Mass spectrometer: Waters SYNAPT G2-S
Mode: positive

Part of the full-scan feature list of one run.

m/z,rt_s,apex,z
195.9939,562,2.9e3,-
381.2499,562,2.9e3,-
284.3301,562,2.4e3,-
365.1560,562,2.1e3,-
366.0885,562,2.0e3,-
409.2807,562,1.5e3,-
701.4038,562,1.3e3,-
606.2919,562,1.3e3,-
824.5511,562,1.3e3,-
326.3773,562,8.9e2,-
346.3094,562,8.5e2,-
306.0069,566,7.5e3,-
156.0418,566,6.8e3,-
241.0942,566,6.4e3,-
100.0393,566,4.7e3,-
796.5209,566,3.3e3,-
420.1328,566,2.8e3,-
617.0999,566,1.7e3,-
612.1804,566,1.6e3,-
409.1828,566,1.2e3,-
548.1483,571,4.6e3,1
844.5220,571,1.7e3,-
781.1484,571,1.7e3,-
820.5216,571,1.4e3,-
705.1313,571,1.4e3,-
698.1675,579,6.4e3,-
395.2040,579,4.7e3,1
267.1102,579,1.0e3,-
160.9009,579,1.0e3,-
779.2418,583,5.8e3,1
222.8230,583,2.5e3,-
224.8201,583,1.2e3,-
359.8439,588,7.6e3,-
459.8950,588,7.5e3,-
441.7890,588,7.2e3,-
515.8614,588,6.1e3,-
697.7866,588,5.5e3,-
653.7730,588,4.2e3,-
791.6846,588,2.0e3,-
679.6719,588,1.2e3,-
